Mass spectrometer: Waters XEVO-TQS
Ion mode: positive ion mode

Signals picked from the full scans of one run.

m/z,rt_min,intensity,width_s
231.047,13.41,7.0e5,85
149.100,13.41,6.9e5,85
279.253,13.41,5.2e5,104
279.189,13.41,4.7e5,35
269.202,13.41,4.5e5,25
119.714,13.41,4.0e5,47
493.638,13.41,3.7e5,22
252.941,13.41,2.4e5,25
231.367,13.47,8.0e5,25
514.954,13.47,7.9e5,95
148.716,13.47,6.8e5,47
501.191,13.47,4.6e5,38
200.189,13.47,3.4e5,13
146.795,13.47,3.0e5,28
465.857,13.52,1.1e6,28
148.908,13.52,1.1e6,44
120.034,13.52,7.1e5,57
465.793,13.52,5.8e5,44
190.842,13.52,5.1e5,22
395.186,13.57,1.9e6,16
421.688,13.57,9.4e5,16
493.382,13.57,7.5e5,32
448.829,13.57,2.8e5,25
167.282,13.62,6.6e5,41
493.318,13.62,6.4e5,41
180.855,13.62,5.8e5,25
432.378,13.62,4.8e5,22
432.442,13.62,4.6e5,54
487.109,13.62,4.3e5,19
278.677,13.62,3.9e5,41
396.082,13.62,3.3e5,35
148.652,13.68,9.8e5,28
167.218,13.68,8.1e5,25
181.175,13.68,7.6e5,38
493.510,13.68,7.0e5,13
180.727,13.68,6.7e5,22
514.762,13.68,4.9e5,38
422.328,13.73,1.3e6,19
120.226,13.73,1.2e6,22
269.074,13.73,1.1e6,35
492.998,13.73,1.1e6,19
422.392,13.73,1.0e6,41
167.154,13.73,8.5e5,22
268.882,13.73,7.4e5,44
515.082,13.73,7.2e5,70
269.266,13.73,6.2e5,32
149.164,13.78,1.3e6,38
514.634,13.78,7.0e5,35
199.933,13.78,5.1e5,35
432.826,13.78,5.1e5,16
181.303,13.78,4.1e5,32
515.018,13.78,3.6e5,38
191.867,13.78,3.6e5,35
439.291,13.78,3.1e5,35
230.791,13.83,7.9e5,25
230.727,13.83,7.1e5,38
424.056,13.83,6.7e5,19
180.983,13.83,4.8e5,47
191.226,13.89,7.9e5,25
148.972,13.94,9.8e5,19
432.698,13.94,9.6e5,28
119.906,13.94,7.7e5,44
139.881,13.94,6.2e5,38
430.073,13.94,5.8e5,28
231.431,13.94,5.2e5,35
492.678,13.94,4.1e5,47
139.817,13.99,1.8e6,13
394.738,13.99,1.2e6,22
269.138,13.99,7.9e5,28
465.729,13.99,5.9e5,16
157.807,13.99,5.7e5,16
432.954,13.99,5.3e5,38
422.712,13.99,4.0e5,32
119.329,14.05,7.4e5,25
493.062,14.05,5.8e5,35
268.498,14.05,5.0e5,70
157.679,14.05,3.0e5,22
493.894,14.05,2.5e5,32
230.855,14.10,8.3e5,35
180.791,14.10,7.6e5,25
161.777,14.10,5.9e5,19
165.298,14.10,5.0e5,44
508.040,14.10,4.9e5,13
433.082,14.15,8.4e5,35
166.770,14.15,7.9e5,57
432.762,14.15,7.3e5,54
466.049,14.15,6.2e5,54
422.520,14.15,5.8e5,98
161.905,14.15,3.9e5,16
157.871,14.15,2.4e5,25
395.378,14.20,1.1e6,25
278.741,14.20,9.5e5,13
231.175,14.20,7.4e5,19
466.113,14.20,6.4e5,63
514.698,14.20,4.8e5,19
268.562,14.20,4.6e5,35
319.072,14.20,3.0e5,25
139.625,14.26,1.2e6,16
166.834,14.26,7.3e5,51
139.689,14.31,9.0e5,9
